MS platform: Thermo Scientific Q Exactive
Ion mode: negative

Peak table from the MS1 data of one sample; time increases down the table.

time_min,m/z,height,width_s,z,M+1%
2.39,182.046,6.2e5,7,-,-
2.39,480.278,5.2e5,4,-,-
2.39,335.152,4.4e5,5,-,-
2.39,294.619,4.0e5,6,-,-
2.39,377.236,3.9e5,4,-,-
2.39,293.248,3.8e5,4,-,-
2.39,96.960,3.0e5,6,-,-
2.39,511.272,3.0e5,4,-,-
2.39,229.958,2.8e5,6,-,-
2.39,339.209,2.5e5,3,-,-
2.39,421.272,2.1e5,2,-,-
2.39,230.996,1.4e5,2,-,-
2.40,589.519,7.5e5,3,1,30
2.40,327.959,5.7e5,4,-,-
2.40,341.270,5.0e5,4,-,-
2.40,591.535,4.5e5,4,-,-
2.40,84.951,3.7e5,5,-,-
2.40,153.981,3.4e5,2,-,-
2.40,581.457,3.0e5,3,1,38
2.40,381.058,2.6e5,5,-,-
2.40,199.097,2.1e5,5,-,-
2.40,311.287,2.0e5,2,-,-
2.40,529.283,1.8e5,5,-,-
2.40,284.118,4.6e5,3,-,-
2.40,280.387,3.0e5,5,-,-
2.40,421.299,2.8e5,5,-,-
2.40,441.267,2.0e5,5,-,-
2.40,276.030,2.0e5,3,-,-
2.40,249.185,1.9e5,5,-,-
2.40,122.976,1.8e5,2,-,-
2.40,263.131,1.8e5,2,-,-
2.40,509.292,1.7e5,2,-,-
2.41,284.114,7.6e5,5,-,-
2.41,235.170,5.2e5,4,-,-
2.41,344.287,4.9e5,5,-,-
2.41,654.302,4.4e5,10,-,-
2.41,339.253,3.4e5,5,-,-
2.41,275.045,2.2e5,3,-,-
2.41,353.306,2.0e5,2,-,-
2.41,626.270,7.6e5,8,-,-
2.41,254.623,6.4e5,4,2,37
2.41,393.241,5.1e5,4,-,-
2.41,380.255,3.6e5,4,-,-
2.41,553.518,3.0e5,3,1,32
2.41,446.327,2.8e5,4,-,-
2.41,134.894,2.3e5,18,-,-
2.41,366.210,2.1e5,4,-,-
2.42,512.476,8.0e5,4,-,-
2.42,375.221,5.0e5,6,-,-
2.42,557.457,2.7e5,2,-,-
2.42,668.280,2.6e5,6,-,-
2.42,258.241,2.5e5,6,-,-
2.42,399.089,2.5e5,4,-,-
2.42,481.282,1.8e5,3,-,-
2.42,275.201,4.5e5,5,-,-
2.42,309.170,2.6e5,4,-,-
2.42,239.201,2.1e5,6,-,-
2.43,348.178,6.6e5,8,2,60
2.43,280.138,3.8e5,5,-,-
2.43,533.457,1.8e5,3,-,-
2.43,278.221,6.0e5,5,-,-
2.43,578.245,2.5e5,3,-,-
2.43,154.014,2.2e5,7,-,-
2.43,396.348,1.8e5,2,-,-
2.44,289.617,3.9e5,3,-,-
2.44,341.671,3.7e5,6,-,-
2.44,545.314,2.9e5,7,-,-
2.44,247.170,2.3e5,3,-,-
2.44,513.479,2.0e5,2,-,-
2.44,271.229,1.8e5,2,-,-
2.44,187.134,1.7e5,2,-,-
2.44,166.062,1.4e5,4,-,-
2.44,256.370,3.2e5,4,-,-
2.44,256.108,2.7e5,3,-,-
2.44,163.040,2.2e5,4,-,-
2.44,393.267,1.6e5,3,-,-
2.44,265.217,1.3e5,5,-,-
2.45,251.201,2.6e5,6,-,-
2.45,280.084,2.2e5,2,-,-
2.45,255.631,2.0e5,4,-,-
2.45,207.139,1.7e5,6,-,-
2.45,655.306,1.7e5,5,-,-
2.45,236.001,1.4e5,1,-,-
2.45,384.312,1.4e5,2,-,-
2.45,293.610,1.1e5,3,-,-
2.45,351.220,8.8e5,6,1,22
2.45,195.139,4.9e5,5,-,-
2.45,242.221,4.7e5,5,-,-
2.45,100.004,2.7e5,10,-,-
2.45,286.622,2.7e5,3,-,-
2.45,357.149,2.6e5,4,-,-
2.45,485.326,1.7e5,4,-,-
2.45,149.024,1.6e5,5,-,-
2.46,341.169,8.1e5,8,-,-
2.46,251.012,2.4e5,6,-,-
2.46,249.150,2.2e5,5,-,-
2.46,290.119,2.1e5,2,-,-
2.46,313.238,1.4e5,4,-,-
2.46,367.165,1.4e5,3,-,-
2.46,277.146,1.3e5,2,-,-
2.46,457.331,1.3e5,6,-,-
2.46,432.221,1.2e5,5,-,-
2.46,286.020,1.1e5,3,-,-
2.46,356.171,6.1e5,4,-,-
2.46,220.146,1.4e5,3,-,-
2.46,145.048,1.3e5,2,-,-
2.46,185.118,1.2e5,2,-,-
2.46,138.056,1.1e5,21,-,-
2.47,298.942,1.2e5,6,-,-
2.47,196.142,1.1e5,2,-,-
2.47,259.969,1.1e5,7,-,-
2.47,223.170,7.5e5,4,1,17
2.47,236.105,4.7e5,4,1,25
2.47,291.124,4.1e5,5,1,28
2.47,451.150,2.3e5,6,-,-
2.47,146.966,1.5e5,6,-,-
2.47,608.358,1.3e5,5,-,-
2.47,352.158,1.2e5,2,-,-
2.47,501.215,1.1e5,4,-,-
2.48,328.162,9.0e5,12,2,45
2.48,221.154,5.5e5,5,1,15
2.48,300.205,4.4e5,5,-,-
2.48,258.153,2.9e5,4,-,-
2.48,357.174,1.8e5,2,-,-
2.48,180.030,1.5e5,9,-,-
2.48,239.129,1.5e5,7,-,-
2.48,670.296,1.4e5,3,-,-
2.48,401.200,5.5e5,6,1,16
2.48,255.368,2.7e5,4,-,-
2.48,225.186,2.0e5,6,-,-
2.48,258.991,1.8e5,5,-,-
2.48,173.118,1.2e5,11,-,-
2.48,356.154,1.2e5,4,-,-
2.48,316.633,1.1e5,5,-,-
2.49,221.082,7.3e5,5,-,-
2.49,283.987,1.2e5,3,-,-
2.49,213.186,6.2e5,6,-,-
2.49,334.161,2.2e5,6,-,-
2.49,357.101,1.7e5,5,-,-
2.49,552.299,1.1e5,5,-,-
2.50,242.122,8.7e5,5,1,15
2.50,193.123,2.8e5,4,-,-
2.50,315.196,5.0e5,10,-,-
2.50,273.091,1.4e5,4,-,-
2.50,303.067,1.3e5,6,-,-
2.50,281.100,1.2e5,6,-,-
2.51,387.238,2.9e5,5,-,-
2.51,327.656,1.6e5,6,-,-
2.51,314.582,1.5e5,5,-,-
2.52,532.302,1.9e5,6,-,-
2.52,313.181,3.8e5,4,1,25
2.53,319.227,3.4e5,10,-,-
2.53,327.154,3.4e5,6,-,-
2.53,276.029,3.1e5,4,-,-
2.53,317.212,2.9e5,10,-,-
2.53,419.191,1.1e5,5,-,-
2.53,531.299,5.6e5,8,-,-
2.53,417.195,2.4e5,5,-,-
2.53,240.106,1.8e5,5,-,-
2.53,746.167,1.2e5,6,1,65
2.54,269.212,9.2e5,6,1,18
2.54,329.170,5.2e5,8,2,40
2.54,295.228,4.3e5,10,-,-
2.54,594.241,3.8e5,6,-,-
2.54,485.248,2.8e5,5,2,59
2.54,475.264,2.1e5,6,-,-
2.54,293.212,1.8e5,6,-,-
2.54,274.099,1.3e5,7,-,-
2.54,297.109,1.2e5,5,-,-
2.54,297.614,3.7e5,5,2,34
2.54,679.317,2.1e5,6,-,-
2.54,197.154,1.9e5,7,-,-
2.54,230.122,1.4e5,5,-,-
2.55,299.259,7.2e5,7,1,26
2.55,415.321,3.0e5,5,-,-
2.55,263.131,2.9e5,9,2,33
2.55,257.176,2.1e5,5,-,-
2.55,329.086,1.5e5,6,-,-
2.55,473.248,1.3e5,6,-,-
2.56,185.154,5.0e5,6,1,12
2.56,474.256,2.7e5,6,2,58
2.56,926.521,1.7e5,7,1,43
2.56,363.165,1.3e5,8,-,-
2.56,595.244,1.3e5,7,-,-
2.56,255.197,2.1e5,5,-,-
2.56,697.318,1.8e5,8,-,-
2.58,274.048,2.4e5,5,2,31
2.58,264.139,1.6e5,6,2,37
2.58,169.123,1.4e5,10,-,-
2.58,443.353,1.2e5,4,-,-
2.58,441.337,1.6e5,4,-,-
2.58,475.766,1.1e5,8,-,-
2.59,546.319,1.3e5,9,-,-
2.59,460.241,1.1e5,6,2,47
2.59,233.155,7.3e5,7,1,17
2.59,127.076,6.3e5,26,1,8
2.59,271.119,2.8e5,11,-,-
2.59,448.241,2.7e5,6,2,53
2.59,799.008,2.1e5,8,-,-
2.59,598.130,1.8e5,6,1,48
2.59,605.405,1.7e5,5,-,-
2.59,672.148,1.5e5,6,1,68
2.59,723.521,1.2e5,8,1,55
2.59,372.160,1.1e5,10,-,-
2.60,449.248,1.8e5,3,2,52
2.60,216.106,1.4e5,5,-,-
2.60,343.651,1.2e5,8,-,-
2.61,155.108,5.2e5,6,-,-
2.61,347.116,2.7e5,5,2,34
2.61,140.919,2.1e5,7,-,-
2.61,283.413,1.8e5,2,-,-
2.61,180.842,1.6e5,8,-,-
2.61,255.360,1.5e5,2,-,-
2.61,188.035,8.7e5,12,1,12
2.61,224.032,1.5e5,9,-,-
2.61,361.238,1.4e5,9,-,-
2.62,417.231,8.3e5,5,1,24
2.62,283.421,1.5e5,3,-,-
2.62,524.111,1.3e5,5,-,-
2.62,241.181,1.3e5,7,-,-
2.62,531.272,8.2e5,10,-,-
2.62,695.240,3.9e5,5,1,34
2.62,343.149,3.4e5,8,-,-
2.62,209.155,2.9e5,5,-,-
2.62,142.917,2.2e5,7,-,-
2.62,250.145,2.0e5,8,-,-
2.62,349.167,1.6e5,10,-,-
2.62,558.291,1.1e5,5,-,-
2.62,309.243,1.1e5,6,-,-
2.63,253.144,6.2e5,6,1,17
2.63,387.097,2.7e5,7,-,-
2.63,402.020,1.5e5,6,-,-
2.63,445.368,1.4e5,6,-,-
2.63,356.157,1.1e5,7,-,-
2.63,521.384,2.1e5,9,1,35
2.64,443.247,3.9e5,7,1,34
2.64,150.009,2.3e5,6,-,-
2.64,153.092,2.1e5,5,-,-
2.64,462.367,1.1e5,8,-,-
2.64,535.304,1.1e5,3,-,-
2.65,271.228,6.2e5,7,1,19
2.65,225.062,5.0e5,7,-,-
2.65,283.080,3.2e5,6,1,20
2.65,429.337,1.3e5,5,-,-
2.65,255.365,1.2e5,3,-,-
2.65,167.037,8.5e5,7,-,-
2.65,311.222,2.1e5,9,-,-
2.66,96.009,1.2e5,14,-,-
2.66,333.091,8.2e5,9,-,-
2.66,192.049,5.6e5,6,-,-
2.66,311.201,1.8e5,6,-,-
2.66,164.035,1.6e5,8,-,-
2.66,289.101,1.5e5,6,-,-
2.67,166.044,5.7e5,7,1,15
2.67,265.181,3.7e5,5,-,-
2.67,127.003,3.1e5,6,-,-
2.67,298.046,3.0e5,7,-,-
2.67,83.014,2.5e5,7,-,-
2.67,252.000,1.2e5,4,-,-
2.67,329.154,3.1e5,5,-,-
2.67,145.087,2.0e5,5,-,-
2.67,164.974,1.2e5,5,-,-
2.67,283.192,1.1e5,11,-,-
2.68,396.348,6.8e5,4,1,29
2.68,163.076,3.9e5,5,-,-
2.68,178.844,1.7e5,8,-,-
2.68,403.191,1.5e5,5,-,-
2.68,345.186,1.5e5,4,-,-
2.68,93.001,1.4e5,3,-,-
2.68,270.111,1.4e5,5,-,-
2.68,227.165,1.6e5,5,-,-
2.68,445.085,1.3e5,8,-,-
2.68,225.007,1.1e5,5,-,-
2.69,242.176,7.1e5,5,1,19
2.69,221.154,6.4e5,4,1,19
2.69,373.045,4.9e5,6,1,29
2.69,331.041,3.6e5,5,-,-
2.69,432.994,3.0e5,5,-,-
2.69,357.149,2.7e5,5,-,-
2.69,74.990,2.1e5,5,-,-
2.69,203.094,1.5e5,4,-,-
2.69,143.071,1.1e5,16,-,-
2.69,487.127,7.6e5,7,-,-
2.69,269.610,5.9e5,4,-,-
2.69,463.116,3.5e5,2,-,-
2.69,299.026,3.4e5,7,-,-
2.69,88.004,2.7e5,5,-,-
2.69,299.044,2.6e5,6,-,-
2.69,316.074,2.4e5,4,-,-
2.69,219.175,2.0e5,6,-,-
2.69,433.066,1.5e5,4,-,-
2.69,352.213,1.3e5,3,-,-
2.69,157.087,1.3e5,10,-,-
2.69,367.212,1.2e5,4,-,-
2.69,373.062,1.1e5,4,-,-
2.70,641.572,6.3e5,6,1,40
2.70,515.431,4.4e5,2,1,37
2.70,301.166,4.3e5,4,-,-
2.70,447.063,4.1e5,6,1,32
2.70,461.118,3.5e5,2,-,-
2.70,300.987,3.4e5,3,-,-
2.70,479.372,3.4e5,3,-,-
2.70,359.165,2.7e5,3,-,-
2.70,405.208,2.5e5,2,-,-
2.70,372.065,2.3e5,3,-,-
2.70,194.906,1.9e5,2,-,-
2.70,389.076,1.9e5,2,-,-
2.70,661.540,1.8e5,3,1,46
2.70,434.007,1.7e5,5,-,-
2.70,241.039,1.7e5,5,-,-
2.70,199.134,1.7e5,7,-,-
2.70,200.075,1.5e5,5,-,-
2.70,260.083,1.4e5,6,-,-
2.70,215.092,1.4e5,5,-,-
2.70,444.187,1.3e5,4,-,-
2.70,685.541,1.2e5,3,-,-
2.70,560.398,1.2e5,3,-,-
2.70,263.122,1.2e5,3,-,-
2.70,613.540,7.5e5,9,-,-
2.70,361.187,6.0e5,4,-,-
2.70,237.092,3.7e5,5,-,-
2.70,501.416,3.7e5,3,-,-
2.70,637.541,3.3e5,2,1,42
2.70,639.555,1.9e5,3,-,-
2.70,258.991,1.9e5,2,-,-
2.70,488.118,1.7e5,4,-,-
2.70,141.092,1.5e5,7,-,-
2.70,376.251,1.4e5,3,-,-
2.70,568.330,1.4e5,2,-,-
2.70,433.226,1.4e5,2,-,-
2.70,168.066,1.4e5,3,-,-
2.70,333.207,1.3e5,9,-,-
2.70,401.309,1.2e5,3,-,-
2.70,124.991,1.1e5,2,-,-
2.71,529.256,4.7e5,9,1,36
2.71,697.285,3.3e5,3,1,61
2.71,382.195,3.3e5,6,-,-
2.71,404.299,2.9e5,3,-,-
2.71,557.285,2.8e5,3,-,-
2.71,389.091,2.6e5,2,-,-
2.71,122.976,2.2e5,3,-,-
2.71,140.986,1.6e5,5,-,-
2.71,344.157,1.4e5,6,-,-
2.71,327.127,1.3e5,3,-,-
2.71,510.253,4.5e5,7,1,41
2.71,213.149,4.4e5,3,-,-
2.71,379.015,3.0e5,4,-,-
2.71,359.047,2.2e5,3,-,-
2.71,611.247,2.1e5,2,-,-
2.72,371.065,8.2e5,5,-,-
2.72,270.618,8.1e5,7,-,-
2.72,336.160,6.8e5,9,-,-
2.72,265.074,6.2e5,23,-,-
2.72,203.002,4.8e5,4,-,-
2.72,457.227,4.0e5,2,-,-
2.72,454.170,3.9e5,4,-,-
2.72,149.060,3.1e5,4,-,-
2.72,533.288,3.0e5,3,-,-
2.72,532.275,2.8e5,3,-,-
2.72,153.981,2.8e5,6,-,-
2.72,95.980,1.6e5,13,-,-
2.72,283.110,4.0e5,4,-,-
2.72,614.545,3.6e5,7,-,-
2.72,243.196,3.0e5,3,-,-
2.72,259.969,2.5e5,7,-,-
2.72,171.012,2.2e5,4,-,-
2.72,405.312,2.0e5,2,-,-
2.72,230.012,2.0e5,2,-,-
2.72,190.014,2.0e5,1,-,-
2.72,334.095,1.9e5,7,-,-
2.72,279.160,1.8e5,6,-,-
2.72,467.257,1.6e5,3,-,-
2.73,473.384,4.8e5,5,-,-
2.73,84.951,4.4e5,9,-,-
2.73,233.012,3.7e5,2,-,-
2.73,80.893,3.6e5,2,-,-
2.73,283.413,3.3e5,2,-,-
2.73,78.896,2.9e5,3,-,-
2.73,542.243,2.7e5,3,-,-
2.73,255.100,2.1e5,2,-,-
2.73,462.295,2.0e5,3,-,-
2.73,415.306,8.7e5,8,-,-
2.73,224.027,7.6e5,14,-,-
2.73,400.305,6.2e5,5,-,-
2.73,496.272,5.1e5,5,-,-
2.73,112.955,4.2e5,3,-,-
2.73,621.399,3.3e5,2,-,-
2.73,336.661,2.6e5,6,-,-
2.73,515.267,2.5e5,3,-,-
2.73,722.596,1.7e5,2,-,-
2.73,150.056,1.1e5,2,-,-
2.73,422.302,1.1e5,2,-,-
2.74,608.284,6.1e5,5,-,-
2.74,555.317,4.1e5,6,-,-
2.74,71.013,2.9e5,7,-,-
2.74,610.301,2.8e5,2,-,-
2.74,251.013,2.2e5,2,-,-
2.74,397.185,9.0e5,5,1,22
2.74,715.608,7.9e5,4,-,-
2.74,461.290,6.3e5,7,-,-
